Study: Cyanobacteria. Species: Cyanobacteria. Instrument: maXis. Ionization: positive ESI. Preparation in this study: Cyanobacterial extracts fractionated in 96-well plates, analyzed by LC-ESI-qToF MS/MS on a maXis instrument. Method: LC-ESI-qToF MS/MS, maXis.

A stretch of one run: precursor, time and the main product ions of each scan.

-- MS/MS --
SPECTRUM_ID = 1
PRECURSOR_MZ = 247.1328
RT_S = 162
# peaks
114.843; 9
121.102; 8
140.930; 9
157.016; 8
162.975; 12
166.077; 10
167.104; 49
183.069; 9
191.133; 10
193.122; 8
199.073; 9
209.104; 9
213.101; 9
225.071; 9
227.096; 9
227.143; 10
234.100; 9
247.131; 100

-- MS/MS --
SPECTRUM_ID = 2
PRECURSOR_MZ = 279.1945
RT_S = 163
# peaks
105.070; 52
143.088; 58
156.098; 62
157.104; 59
163.116; 100
171.033; 60
179.061; 65
191.103; 57
193.091; 63
194.063; 50
201.162; 79
204.074; 51
223.102; 55
229.077; 55
236.065; 58
238.112; 55
277.143; 54
277.163; 50

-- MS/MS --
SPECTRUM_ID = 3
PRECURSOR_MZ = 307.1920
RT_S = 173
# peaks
103.047; 12
109.102; 100
110.105; 20
119.085; 11
123.087; 13
137.060; 26
167.088; 11
171.123; 11
174.069; 12
203.107; 11
245.151; 26
257.095; 11
271.171; 15
289.184; 15
291.165; 13
305.136; 56
305.172; 30
307.189; 22

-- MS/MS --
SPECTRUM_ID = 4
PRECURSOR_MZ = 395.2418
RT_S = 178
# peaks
55.923; 9
161.114; 10
173.018; 11
174.053; 10
195.151; 11
223.066; 10
239.123; 10
249.144; 10
252.097; 11
266.145; 15
347.232; 10
359.179; 11
361.199; 17
376.230; 10
383.167; 11
393.189; 31
393.223; 43
395.239; 100

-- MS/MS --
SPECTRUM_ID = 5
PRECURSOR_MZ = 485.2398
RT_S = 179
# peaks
122.036; 8
149.066; 8
163.078; 8
200.077; 8
241.064; 8
243.084; 8
264.159; 8
269.140; 7
276.118; 12
299.848; 8
307.124; 9
325.133; 8
335.162; 9
375.706; 8
405.141; 8
430.291; 10
431.308; 8
485.235; 100

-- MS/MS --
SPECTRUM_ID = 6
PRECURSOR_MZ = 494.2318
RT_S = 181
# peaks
109.101; 11
165.066; 6
167.127; 7
175.078; 7
195.104; 10
231.041; 7
256.142; 7
267.080; 8
294.201; 8
298.103; 7
349.151; 7
364.216; 7
417.152; 9
454.241; 7
477.205; 7
491.299; 8
492.212; 30
494.227; 100

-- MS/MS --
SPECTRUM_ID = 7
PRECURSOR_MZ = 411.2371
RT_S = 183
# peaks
195.040; 10
223.095; 9
225.083; 10
264.169; 13
275.226; 10
294.114; 10
307.198; 12
333.125; 15
363.181; 10
365.193; 25
366.197; 24
384.247; 12
391.173; 10
391.252; 12
393.226; 14
409.195; 12
409.222; 22
411.236; 100

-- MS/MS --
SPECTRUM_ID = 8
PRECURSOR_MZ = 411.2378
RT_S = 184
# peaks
145.109; 8
151.116; 9
155.112; 9
157.101; 14
227.100; 12
237.173; 11
255.162; 9
261.147; 8
262.154; 12
286.079; 9
295.150; 9
334.140; 8
335.178; 13
365.192; 20
393.156; 9
409.219; 25
409.257; 10
411.237; 100

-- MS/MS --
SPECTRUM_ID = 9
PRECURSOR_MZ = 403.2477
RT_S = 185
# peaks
155.105; 8
158.055; 10
173.128; 8
179.114; 10
209.113; 9
213.178; 8
241.096; 8
252.113; 8
263.167; 8
269.107; 9
313.080; 8
317.178; 8
335.155; 9
359.221; 8
383.187; 8
401.165; 12
401.226; 15
403.246; 100

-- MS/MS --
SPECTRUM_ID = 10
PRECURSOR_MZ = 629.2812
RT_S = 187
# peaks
145.027; 12
150.034; 10
164.045; 11
175.157; 11
228.106; 10
351.216; 13
405.213; 12
413.176; 26
419.186; 12
424.233; 10
437.778; 11
439.195; 11
440.202; 11
494.223; 12
510.758; 10
627.346; 13
627.453; 10
629.276; 100

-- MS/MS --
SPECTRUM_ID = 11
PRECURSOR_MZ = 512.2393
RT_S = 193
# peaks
159.090; 10
164.073; 10
183.095; 8
197.127; 8
220.060; 8
260.126; 8
281.133; 9
318.178; 8
318.675; 8
335.183; 12
349.724; 9
392.178; 8
435.147; 8
469.222; 8
500.743; 10
510.210; 30
510.262; 14
512.236; 100

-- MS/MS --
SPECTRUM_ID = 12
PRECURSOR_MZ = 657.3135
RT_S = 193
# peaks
177.128; 10
191.105; 10
250.193; 12
255.181; 10
259.125; 10
305.181; 10
349.200; 11
365.197; 11
377.224; 14
387.190; 10
441.208; 18
467.229; 17
468.222; 12
493.737; 10
502.263; 10
654.311; 15
655.390; 13
657.309; 100

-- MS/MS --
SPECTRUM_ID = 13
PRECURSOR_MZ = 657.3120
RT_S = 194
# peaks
151.096; 11
160.080; 12
167.076; 10
212.104; 13
248.095; 12
250.180; 15
271.164; 11
286.139; 11
293.168; 13
318.089; 11
421.156; 11
437.212; 11
448.686; 13
459.251; 12
467.228; 17
556.266; 12
655.345; 14
657.311; 100

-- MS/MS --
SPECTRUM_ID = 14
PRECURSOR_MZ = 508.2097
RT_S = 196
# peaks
142.156; 12
156.095; 17
250.179; 18
270.162; 12
274.157; 12
279.175; 13
290.183; 11
311.164; 11
337.680; 11
394.224; 15
395.237; 14
431.137; 15
450.542; 12
479.150; 12
489.145; 11
506.219; 14
506.351; 11
508.208; 100

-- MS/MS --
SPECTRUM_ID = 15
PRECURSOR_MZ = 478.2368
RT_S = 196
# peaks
163.095; 1
175.076; 2
189.055; 2
212.067; 1
219.099; 1
237.083; 2
249.128; 2
250.179; 4
294.203; 7
295.163; 2
319.204; 1
368.795; 1
381.276; 1
397.214; 2
475.178; 2
476.227; 2
476.244; 2
478.234; 100

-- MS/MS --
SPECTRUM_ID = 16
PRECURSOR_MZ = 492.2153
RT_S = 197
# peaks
131.049; 5
243.025; 6
250.177; 8
264.200; 8
265.143; 5
265.204; 5
294.206; 13
295.203; 6
299.806; 6
320.165; 6
325.122; 6
387.965; 6
397.158; 5
458.243; 10
476.505; 6
489.279; 6
490.277; 11
492.212; 100

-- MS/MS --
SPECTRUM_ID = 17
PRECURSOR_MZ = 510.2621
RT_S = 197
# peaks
96.048; 5
189.114; 9
192.093; 5
213.085; 5
293.156; 5
303.081; 6
317.086; 5
328.670; 5
339.183; 6
347.150; 6
357.650; 5
366.156; 5
387.256; 5
438.153; 6
507.288; 6
508.207; 14
508.302; 7
510.259; 100

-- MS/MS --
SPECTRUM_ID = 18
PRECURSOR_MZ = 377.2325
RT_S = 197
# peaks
131.076; 12
141.096; 15
147.078; 13
192.045; 13
204.065; 12
209.116; 13
255.093; 13
255.132; 22
260.054; 13
261.149; 13
263.134; 12
285.184; 14
299.789; 15
324.183; 14
340.168; 13
362.237; 14
368.684; 12
377.229; 100

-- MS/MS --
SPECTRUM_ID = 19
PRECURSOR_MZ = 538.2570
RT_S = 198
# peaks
131.090; 12
133.066; 10
148.079; 12
231.099; 10
242.086; 13
252.104; 11
294.203; 33
295.206; 13
307.082; 10
343.138; 11
355.147; 11
361.200; 11
369.254; 11
424.251; 19
507.508; 11
529.239; 11
536.240; 26
538.250; 100

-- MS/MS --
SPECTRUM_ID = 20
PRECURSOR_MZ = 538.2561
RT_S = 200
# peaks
139.079; 9
139.115; 9
163.040; 10
240.106; 10
275.134; 10
278.212; 9
294.205; 47
295.208; 19
310.197; 11
337.103; 10
376.246; 11
377.223; 13
395.143; 10
425.730; 10
437.258; 10
510.803; 10
536.238; 20
538.253; 100

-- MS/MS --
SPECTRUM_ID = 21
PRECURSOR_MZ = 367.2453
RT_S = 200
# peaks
84.065; 10
115.052; 10
153.092; 11
162.096; 11
167.128; 11
189.089; 10
191.064; 10
191.106; 13
217.092; 10
233.112; 11
289.181; 14
323.202; 11
333.141; 10
333.199; 16
351.150; 11
365.191; 18
365.229; 100
367.246; 73

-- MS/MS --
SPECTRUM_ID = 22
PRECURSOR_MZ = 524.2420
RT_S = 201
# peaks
164.078; 10
169.050; 11
169.083; 10
176.149; 12
186.154; 11
278.119; 10
343.158; 11
347.203; 12
361.718; 12
367.193; 12
444.217; 13
478.233; 28
479.239; 21
480.231; 32
481.239; 13
521.257; 13
522.248; 13
524.241; 100

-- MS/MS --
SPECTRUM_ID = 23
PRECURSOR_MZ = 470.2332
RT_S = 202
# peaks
147.044; 14
155.027; 23
164.073; 26
165.057; 14
182.035; 18
183.023; 23
200.047; 25
221.151; 19
322.120; 23
340.130; 24
366.207; 15
420.194; 19
422.202; 15
436.228; 16
438.205; 100
439.208; 46
440.201; 43
454.236; 16

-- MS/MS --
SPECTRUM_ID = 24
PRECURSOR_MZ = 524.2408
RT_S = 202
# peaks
157.096; 9
165.053; 10
236.093; 9
267.069; 9
319.080; 9
360.728; 10
377.192; 9
378.198; 9
379.181; 9
393.673; 10
411.216; 10
442.253; 12
444.146; 9
453.233; 11
478.229; 18
521.302; 9
522.249; 20
524.240; 100

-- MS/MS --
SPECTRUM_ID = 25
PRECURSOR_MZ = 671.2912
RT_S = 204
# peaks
110.041; 8
153.094; 9
173.099; 12
176.064; 7
195.104; 9
201.905; 10
315.159; 8
322.244; 16
349.203; 7
351.214; 11
378.209; 7
386.089; 7
480.204; 7
491.229; 12
496.815; 7
510.205; 7
540.240; 7
671.288; 100

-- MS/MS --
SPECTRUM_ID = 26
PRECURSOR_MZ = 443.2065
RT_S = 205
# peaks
135.085; 12
136.045; 10
137.064; 11
170.075; 10
180.953; 10
189.097; 10
232.122; 10
331.185; 21
354.136; 11
381.201; 18
397.198; 12
399.216; 100
400.216; 19
406.243; 13
408.327; 12
433.090; 10
441.287; 11
443.204; 71

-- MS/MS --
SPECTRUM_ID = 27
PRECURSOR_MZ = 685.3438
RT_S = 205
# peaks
127.075; 7
199.051; 8
223.099; 7
230.141; 7
279.218; 8
282.188; 7
295.173; 8
315.200; 7
332.174; 7
333.206; 17
357.201; 10
379.247; 24
379.316; 7
430.147; 7
507.234; 8
528.643; 7
683.269; 9
685.339; 100

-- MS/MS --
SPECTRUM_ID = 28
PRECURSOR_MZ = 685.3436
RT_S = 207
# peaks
179.117; 10
223.093; 11
233.042; 10
238.078; 11
260.112; 11
329.157; 12
329.189; 12
333.204; 15
334.259; 10
377.233; 18
379.248; 75
380.250; 14
397.190; 12
438.240; 12
521.226; 10
589.212; 10
607.081; 12
685.339; 100

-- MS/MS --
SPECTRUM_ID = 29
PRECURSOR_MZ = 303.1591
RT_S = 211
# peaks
123.122; 3
153.084; 3
156.170; 3
171.084; 3
173.134; 4
176.990; 3
191.114; 3
193.160; 3
203.060; 2
204.074; 3
223.146; 3
225.110; 3
228.239; 3
229.255; 3
237.038; 3
251.835; 3
265.110; 3
303.157; 100

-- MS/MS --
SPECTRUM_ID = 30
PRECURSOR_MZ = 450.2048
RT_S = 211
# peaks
104.854; 7
149.094; 7
150.057; 7
153.072; 7
179.138; 11
233.142; 7
270.097; 7
278.208; 10
278.235; 7
346.724; 8
349.165; 8
381.257; 8
420.197; 7
447.196; 7
447.227; 9
448.223; 8
448.265; 8
450.203; 100

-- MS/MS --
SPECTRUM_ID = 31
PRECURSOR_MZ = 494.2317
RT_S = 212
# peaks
141.831; 8
172.082; 8
214.138; 8
236.047; 21
237.035; 13
238.046; 16
261.140; 8
278.219; 12
283.065; 7
342.141; 9
356.184; 8
369.220; 7
398.738; 9
441.236; 8
458.245; 10
492.254; 39
492.357; 7
494.228; 100

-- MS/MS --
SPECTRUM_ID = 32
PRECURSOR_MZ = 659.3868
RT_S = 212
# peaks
213.088; 16
251.099; 16
255.091; 13
267.092; 16
269.105; 25
273.104; 18
275.200; 20
285.097; 24
287.118; 19
331.158; 25
332.161; 12
333.204; 29
334.204; 15
349.169; 49
351.213; 17
367.178; 27
657.375; 20
659.383; 100

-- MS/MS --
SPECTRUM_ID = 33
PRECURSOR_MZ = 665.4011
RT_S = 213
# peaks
241.181; 12
243.098; 15
257.112; 14
258.120; 13
333.205; 18
334.203; 11
353.187; 11
355.186; 100
356.194; 25
357.202; 13
411.243; 11
485.320; 12
624.804; 10
662.333; 17
662.395; 12
663.152; 12
663.414; 21
665.396; 20

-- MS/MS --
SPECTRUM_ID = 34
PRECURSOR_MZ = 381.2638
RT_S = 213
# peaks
123.080; 2
204.065; 3
216.096; 2
248.105; 2
274.118; 2
277.178; 2
278.205; 3
299.221; 2
303.156; 6
309.161; 3
339.065; 3
346.158; 2
351.227; 2
352.206; 4
364.206; 2
365.218; 2
379.246; 28
381.261; 100

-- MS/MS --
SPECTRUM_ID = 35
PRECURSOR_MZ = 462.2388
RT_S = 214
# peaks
127.994; 5
145.100; 5
150.061; 5
151.150; 5
154.122; 5
155.025; 5
166.133; 6
231.135; 8
237.201; 6
265.143; 5
316.207; 5
319.123; 5
336.701; 5
379.045; 5
459.268; 5
460.220; 28
460.288; 6
462.236; 100

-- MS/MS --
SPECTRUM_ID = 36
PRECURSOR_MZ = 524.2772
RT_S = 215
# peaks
215.091; 1
224.047; 1
235.102; 1
240.152; 1
242.117; 1
275.120; 1
293.211; 1
334.660; 1
339.189; 1
388.267; 1
411.934; 1
444.754; 1
466.172; 1
486.270; 1
488.299; 2
522.220; 1
522.257; 3
524.275; 100

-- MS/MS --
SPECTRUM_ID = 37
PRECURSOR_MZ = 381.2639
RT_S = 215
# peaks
84.971; 2
136.011; 2
138.092; 3
141.072; 2
154.123; 5
204.073; 2
205.078; 4
208.124; 2
265.103; 3
305.169; 3
333.204; 3
348.067; 3
348.252; 3
354.187; 3
357.075; 2
379.162; 3
379.246; 24
381.262; 100

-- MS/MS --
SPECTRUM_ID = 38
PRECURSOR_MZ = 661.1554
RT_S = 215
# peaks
227.102; 9
237.078; 18
249.078; 12
251.093; 10
269.109; 15
273.104; 14
322.158; 9
333.205; 23
334.205; 10
335.220; 12
349.171; 35
351.210; 16
352.198; 12
352.238; 12
367.186; 10
658.309; 9
659.379; 50
661.154; 100

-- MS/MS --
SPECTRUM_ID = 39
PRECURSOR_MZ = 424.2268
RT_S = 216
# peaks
136.076; 10
139.079; 7
179.037; 11
182.036; 7
183.020; 8
200.050; 11
212.110; 8
218.062; 17
279.220; 9
342.205; 8
350.186; 10
355.186; 11
365.166; 8
367.180; 8
375.169; 8
396.193; 100
422.271; 12
424.225; 86

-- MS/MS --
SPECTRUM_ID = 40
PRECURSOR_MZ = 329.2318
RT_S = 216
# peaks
105.071; 9
109.101; 10
135.119; 8
149.959; 7
169.155; 8
170.008; 9
179.141; 7
181.120; 8
195.137; 10
199.066; 9
237.145; 9
249.082; 11
275.203; 19
278.182; 8
285.107; 10
293.215; 24
327.210; 22
329.229; 100

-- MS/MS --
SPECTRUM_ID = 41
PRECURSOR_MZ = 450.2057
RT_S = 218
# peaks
76.004; 1
251.091; 1
272.122; 1
275.064; 1
278.211; 1
313.693; 1
325.201; 1
358.181; 1
409.112; 1
411.756; 1
414.231; 1
431.278; 1
434.271; 1
447.691; 1
448.194; 1
448.230; 1
448.266; 1
450.203; 100

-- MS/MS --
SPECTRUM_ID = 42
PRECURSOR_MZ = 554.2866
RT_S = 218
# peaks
117.078; 12
145.017; 10
165.125; 11
190.097; 9
206.111; 9
207.101; 10
221.171; 10
251.094; 9
262.074; 10
271.053; 10
372.183; 9
382.131; 10
492.244; 17
494.260; 12
495.265; 11
496.264; 14
552.269; 38
554.286; 100

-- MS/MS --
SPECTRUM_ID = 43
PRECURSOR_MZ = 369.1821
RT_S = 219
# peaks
107.088; 11
131.097; 11
138.072; 11
188.991; 11
198.187; 11
209.117; 11
213.053; 12
221.119; 16
235.129; 20
257.124; 12
289.177; 13
290.186; 13
327.134; 11
333.204; 91
335.211; 14
367.187; 14
367.241; 33
369.180; 100

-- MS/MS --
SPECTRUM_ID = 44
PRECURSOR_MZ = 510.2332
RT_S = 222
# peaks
109.107; 9
123.120; 8
157.119; 7
163.073; 8
235.167; 7
254.184; 7
281.107; 9
295.065; 15
330.910; 8
336.059; 23
367.170; 11
405.184; 9
465.176; 9
472.276; 7
478.197; 9
492.215; 10
506.228; 9
508.242; 100

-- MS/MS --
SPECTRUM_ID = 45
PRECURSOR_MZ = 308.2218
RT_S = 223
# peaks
72.017; 6
119.091; 8
123.083; 9
137.103; 6
159.116; 14
172.121; 5
177.124; 9
217.127; 6
232.116; 7
235.169; 14
247.204; 6
259.208; 6
275.202; 44
278.209; 100
279.210; 20
291.196; 9
293.213; 6
308.221; 51

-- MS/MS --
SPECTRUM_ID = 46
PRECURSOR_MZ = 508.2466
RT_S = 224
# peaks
90.921; 6
135.121; 5
149.098; 5
162.063; 5
197.815; 5
237.961; 5
246.090; 5
253.072; 5
336.062; 6
349.183; 5
377.679; 5
430.919; 5
437.198; 7
472.270; 6
492.203; 7
506.225; 5
506.268; 12
508.244; 100

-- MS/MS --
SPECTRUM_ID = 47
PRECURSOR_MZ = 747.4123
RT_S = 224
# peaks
111.050; 3
168.076; 4
170.114; 3
270.068; 3
290.217; 3
331.189; 3
335.219; 3
355.190; 4
434.184; 4
437.194; 100
438.195; 26
439.198; 11
440.194; 3
453.140; 4
540.763; 3
614.211; 4
621.343; 3
674.281; 3

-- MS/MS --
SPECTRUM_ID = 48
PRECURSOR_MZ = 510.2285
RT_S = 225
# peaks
215.061; 23
252.063; 16
255.127; 17
273.124; 16
295.062; 16
317.185; 15
336.052; 18
337.064; 16
383.690; 16
403.241; 16
409.261; 20
459.700; 17
474.281; 27
477.684; 16
478.206; 22
492.208; 27
508.246; 100
508.310; 16

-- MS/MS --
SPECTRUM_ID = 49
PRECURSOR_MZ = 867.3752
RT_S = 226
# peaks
370.782; 3
437.196; 26
438.196; 7
439.238; 3
449.215; 4
450.204; 33
451.208; 6
452.201; 9
453.169; 100
453.241; 5
454.172; 25
455.167; 12
456.171; 4
457.158; 4
457.252; 4
468.130; 3
510.224; 4

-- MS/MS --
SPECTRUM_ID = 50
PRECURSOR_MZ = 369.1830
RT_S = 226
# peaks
45.926; 5
144.099; 5
144.883; 5
189.125; 5
213.085; 5
221.115; 13
223.168; 5
275.201; 4
295.182; 6
322.141; 5
331.189; 15
333.203; 72
334.208; 14
335.221; 5
340.157; 5
367.171; 7
367.240; 6
369.182; 100

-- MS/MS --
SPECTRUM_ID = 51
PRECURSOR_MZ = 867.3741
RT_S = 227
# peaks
437.194; 18
438.198; 4
450.202; 14
450.280; 5
451.201; 10
452.200; 11
453.168; 100
454.170; 27
455.168; 10
456.175; 6

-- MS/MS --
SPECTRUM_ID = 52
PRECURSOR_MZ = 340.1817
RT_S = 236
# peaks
121.102; 8
122.107; 6
150.017; 7
201.091; 9
235.060; 7
262.149; 21
263.159; 14
278.138; 8
280.160; 29
289.719; 8
294.176; 11
298.177; 10
306.239; 7
311.175; 7
312.182; 10
312.690; 8
330.191; 12
340.178; 100

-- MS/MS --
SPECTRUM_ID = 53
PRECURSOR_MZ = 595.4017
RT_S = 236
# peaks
262.148; 4
275.202; 4
278.208; 12
280.159; 10
294.174; 25
295.177; 4
308.155; 4
312.184; 17
313.186; 5
330.198; 14
331.207; 5
340.181; 100
341.184; 24
358.191; 7
359.189; 3
560.329; 4

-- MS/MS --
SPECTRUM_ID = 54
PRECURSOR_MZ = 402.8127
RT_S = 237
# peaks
224.092; 3
238.158; 4
243.173; 12
252.185; 3
259.188; 12
260.189; 6
261.188; 3
263.151; 3
275.201; 100
275.704; 36
276.206; 7
277.193; 4
277.702; 3
280.155; 4
330.235; 5

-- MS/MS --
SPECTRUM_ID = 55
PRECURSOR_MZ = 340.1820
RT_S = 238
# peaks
105.072; 8
121.995; 7
123.012; 7
149.034; 8
159.010; 7
211.109; 7
236.178; 7
260.186; 8
262.144; 24
264.812; 9
276.326; 8
280.158; 25
294.132; 7
294.174; 14
302.116; 9
312.182; 30
312.299; 8
340.179; 100

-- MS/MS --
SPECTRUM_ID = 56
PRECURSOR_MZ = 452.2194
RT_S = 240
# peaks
109.029; 10
146.058; 11
178.167; 10
182.039; 13
200.046; 13
272.759; 8
275.198; 8
275.698; 17
278.208; 21
327.225; 9
340.172; 20
354.047; 9
423.209; 14
424.233; 18
434.744; 8
449.220; 11
450.258; 11
452.218; 100

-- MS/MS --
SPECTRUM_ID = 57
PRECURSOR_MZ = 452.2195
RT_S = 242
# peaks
68.002; 4
128.892; 4
182.037; 7
200.048; 11
207.175; 5
218.059; 4
224.203; 4
278.210; 4
287.127; 4
300.207; 4
328.724; 4
340.175; 5
422.211; 4
424.225; 5
449.214; 4
450.192; 6
450.233; 6
452.217; 100

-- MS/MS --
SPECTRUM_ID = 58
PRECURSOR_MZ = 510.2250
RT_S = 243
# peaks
140.149; 10
149.134; 11
189.162; 22
207.173; 13
215.085; 12
224.201; 100
253.106; 16
256.227; 39
257.230; 31
278.213; 11
291.155; 10
308.070; 13
360.176; 10
460.182; 13
477.312; 10
507.275; 12
508.216; 12
510.221; 46

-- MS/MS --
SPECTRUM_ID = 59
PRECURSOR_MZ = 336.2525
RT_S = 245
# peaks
140.081; 3
155.085; 4
156.989; 4
161.102; 4
195.126; 3
221.085; 8
224.198; 6
238.115; 4
238.763; 4
258.278; 6
261.182; 4
264.903; 4
267.175; 4
276.177; 4
287.191; 3
306.242; 3
326.182; 4
336.250; 100

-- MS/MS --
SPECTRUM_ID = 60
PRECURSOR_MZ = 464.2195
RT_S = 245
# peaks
95.048; 8
137.062; 6
162.974; 6
176.088; 7
227.844; 6
268.083; 7
275.213; 7
278.207; 7
287.150; 8
297.142; 6
319.201; 6
357.172; 8
373.172; 6
435.246; 6
461.227; 11
462.231; 12
462.286; 7
464.219; 100

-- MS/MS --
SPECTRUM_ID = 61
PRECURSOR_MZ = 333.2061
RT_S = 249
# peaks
109.062; 47
154.093; 46
165.132; 54
167.143; 44
177.162; 45
190.075; 57
199.160; 52
217.180; 54
223.149; 59
224.209; 45
253.103; 46
271.935; 58
275.041; 46
275.133; 55
288.071; 47
291.065; 46
299.169; 45
333.203; 100

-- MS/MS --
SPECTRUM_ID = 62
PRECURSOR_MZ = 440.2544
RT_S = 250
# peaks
166.086; 9
167.002; 7
173.055; 7
179.141; 7
266.194; 8
295.947; 7
296.087; 8
299.159; 7
358.125; 9
361.159; 12
361.246; 10
372.162; 8
402.263; 8
410.696; 8
422.288; 9
437.201; 27
438.199; 9
440.256; 100

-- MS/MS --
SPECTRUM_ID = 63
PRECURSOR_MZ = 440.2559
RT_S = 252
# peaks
149.062; 12
200.046; 16
292.109; 13
303.134; 10
341.252; 12
363.204; 11
374.185; 12
381.219; 15
388.209; 10
402.327; 12
406.288; 10
408.234; 19
410.204; 11
437.195; 15
438.194; 16
438.230; 12
438.337; 14
440.253; 100

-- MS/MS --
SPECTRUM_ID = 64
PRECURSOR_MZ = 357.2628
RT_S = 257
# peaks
139.082; 2
149.098; 2
157.054; 2
173.118; 2
222.066; 2
244.093; 2
264.156; 3
275.197; 2
278.211; 11
278.278; 3
279.217; 5
288.038; 2
288.961; 3
303.702; 2
341.303; 2
355.165; 3
355.280; 5
357.262; 100

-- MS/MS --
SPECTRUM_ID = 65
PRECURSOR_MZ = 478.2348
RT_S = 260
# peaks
151.988; 8
153.131; 8
177.054; 8
182.120; 8
194.130; 8
224.087; 8
278.209; 25
279.214; 9
294.212; 9
340.183; 8
385.668; 9
415.289; 8
420.778; 9
425.710; 8
436.173; 8
445.232; 10
476.223; 9
478.234; 100

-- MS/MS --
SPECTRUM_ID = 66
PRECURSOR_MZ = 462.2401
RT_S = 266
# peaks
113.065; 1
133.105; 1
145.022; 1
189.054; 1
205.860; 1
235.191; 1
237.817; 1
253.110; 1
267.055; 1
292.128; 1
294.161; 1
314.220; 1
331.091; 1
361.688; 1
399.211; 1
459.200; 1
460.266; 1
462.238; 100

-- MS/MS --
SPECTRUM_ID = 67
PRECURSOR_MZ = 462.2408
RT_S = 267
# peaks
462.240; 100

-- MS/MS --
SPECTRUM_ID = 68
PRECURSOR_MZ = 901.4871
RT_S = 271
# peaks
462.239; 100
463.241; 28
464.237; 25
465.240; 7

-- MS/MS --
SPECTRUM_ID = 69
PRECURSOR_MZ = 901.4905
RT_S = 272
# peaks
462.240; 100
463.242; 25
464.237; 36
465.241; 5

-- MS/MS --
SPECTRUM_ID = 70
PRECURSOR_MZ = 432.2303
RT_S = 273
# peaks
96.081; 2
152.952; 2
178.053; 2
257.019; 2
277.336; 2
283.246; 2
291.147; 2
293.924; 2
304.104; 2
323.152; 1
323.220; 1
331.193; 2
368.051; 2
389.291; 2
414.272; 2
417.254; 2
418.234; 1
432.228; 100

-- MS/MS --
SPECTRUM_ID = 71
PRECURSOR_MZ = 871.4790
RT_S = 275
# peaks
168.060; 3
432.229; 100
433.233; 29
434.227; 32
435.232; 8
462.241; 32
463.244; 11
464.232; 14
465.238; 7
466.242; 3

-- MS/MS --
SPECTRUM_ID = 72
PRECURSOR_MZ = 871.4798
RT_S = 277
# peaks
179.104; 4
209.102; 4
241.162; 4
250.174; 4
329.143; 4
432.228; 100
433.231; 40
434.227; 23
434.923; 4
435.218; 5
436.227; 6
462.241; 31
463.192; 4
463.247; 9
464.236; 7
480.895; 4
647.054; 4
739.301; 4

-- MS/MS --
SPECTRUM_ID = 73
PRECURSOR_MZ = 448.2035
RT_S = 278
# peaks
122.098; 19
133.109; 19
195.110; 30
208.136; 18
215.024; 18
233.124; 18
250.143; 19
265.114; 20
266.200; 21
278.209; 86
279.213; 40
319.159; 26
342.057; 18
345.082; 19
395.677; 24
412.259; 19
446.254; 19
448.202; 100

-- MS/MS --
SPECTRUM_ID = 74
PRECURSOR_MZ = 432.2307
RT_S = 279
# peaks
304.106; 1
432.229; 100
